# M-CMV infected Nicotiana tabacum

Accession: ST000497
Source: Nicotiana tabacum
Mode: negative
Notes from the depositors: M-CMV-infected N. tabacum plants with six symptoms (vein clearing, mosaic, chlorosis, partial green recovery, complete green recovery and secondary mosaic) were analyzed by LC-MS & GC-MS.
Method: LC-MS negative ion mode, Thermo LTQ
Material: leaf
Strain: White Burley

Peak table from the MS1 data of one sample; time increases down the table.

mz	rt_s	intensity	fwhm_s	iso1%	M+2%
383.3	293	7.7e2	8	-	-
625.0	293	6.4e2	10	-	-
694.8	293	5.4e2	4	-	-
483.1	294	5.0e3	3	-	-
315.3	294	4.6e3	2	-	-
423.4	294	2.6e3	2	32	-
699.2	294	1.0e3	6	-	-
729.4	294	6.2e2	4	-	-
719.3	294	6.1e2	3	-	-
672.6	294	6.1e2	7	-	-
422.5	294	5.3e2	6	-	-
541.3	294	5.2e2	7	-	-
381.2	294	2.4e3	3	-	-
348.5	294	9.5e2	7	-	-
499.2	294	8.5e2	6	-	-
502.7	294	7.4e2	6	-	-
543.2	294	7.0e2	6	-	-
703.6	294	6.9e2	4	-	-
665.7	294	6.9e2	5	-	-
289.2	294	6.7e2	3	-	-
640.6	294	5.4e2	6	-	-
592.3	294	5.3e2	4	-	-
711.3	294	5.1e2	4	-	-
477.4	294	5.0e2	7	-	-
623.1	294	5.0e2	4	-	-
667.6	295	2.7e3	3	48	-
201.1	295	1.5e3	3	-	-
714.2	295	7.3e2	7	-	-
704.6	295	5.7e2	7	-	-
567.3	295	5.3e2	10	-	-
393.1	295	3.4e3	2	23	-
307.3	295	2.0e3	2	-	-
156.2	295	1.2e3	24	-	-
363.2	295	1.1e3	3	-	-
813.7	295	9.4e2	3	-	-
520.6	295	7.9e2	11	-	-
823.3	295	7.1e2	3	-	-
224.2	295	7.0e2	6	-	-
646.5	295	6.7e2	8	-	-
937.3	295	6.3e2	8	-	-
404.3	295	6.1e2	4	-	-
608.5	295	5.5e2	4	-	-
901.0	295	5.1e2	5	-	-
801.3	296	3.9e3	2	62	30
90.1	296	2.9e3	69	-	-
525.3	296	1.4e3	3	-	-
649.5	296	1.2e3	3	50	-
364.4	296	1.1e3	9	-	-
160.2	296	1.1e3	6	-	-
805.0	296	8.9e2	6	-	-
737.4	296	8.1e2	5	-	-
944.4	296	7.2e2	6	-	-
666.8	296	6.9e2	6	-	-
648.6	296	6.7e2	2	-	-
539.3	296	6.5e2	15	-	-
321.3	296	3.2e3	2	22	-
254.6	296	2.9e3	12	-	-
435.4	296	2.5e3	2	32	-
590.9	296	7.1e2	6	-	-
336.4	296	6.8e2	5	-	-
736.7	296	6.8e2	5	-	-
479.3	296	5.5e2	6	-	-
631.0	296	5.3e2	3	-	-
715.2	297	2.8e3	4	59	22
211.1	297	2.6e3	2	-	-
212.1	297	9.5e2	4	-	-
238.3	297	8.8e2	7	-	-
420.2	297	6.8e2	6	-	-
699.6	297	6.0e2	3	-	-
562.2	297	5.6e2	4	-	-
350.2	297	5.6e2	5	-	-
706.9	297	5.5e2	4	-	-
693.4	297	5.2e2	7	-	-
268.2	297	5.1e2	17	-	-
689.3	297	8.2e2	5	-	-
855.6	297	8.1e2	4	-	-
456.5	297	6.9e2	4	-	-
252.2	297	6.4e2	19	-	-
861.4	297	5.1e2	7	-	-
622.5	297	5.0e2	12	-	-
461.3	298	1.5e3	2	-	-
793.4	298	9.3e2	5	-	-
334.3	298	7.5e2	5	-	-
813.3	298	6.8e2	6	-	-
296.4	298	6.5e2	6	-	-
703.2	298	5.9e2	4	-	-
587.3	298	5.6e2	5	-	-
621.4	298	5.5e2	5	-	-
500.7	298	5.4e2	5	-	-
579.5	298	5.4e2	7	-	-
569.4	298	4.8e3	2	-	-
889.3	298	2.0e3	3	-	-
330.7	298	1.7e3	3	-	-
696.7	298	1.1e3	4	-	-
391.2	298	7.1e2	11	-	-
670.7	298	6.7e2	4	-	-
361.3	298	6.6e2	7	-	-
563.4	298	5.6e2	4	-	-
236.2	299	1.8e3	2	-	-
551.3	299	1.2e3	3	45	-
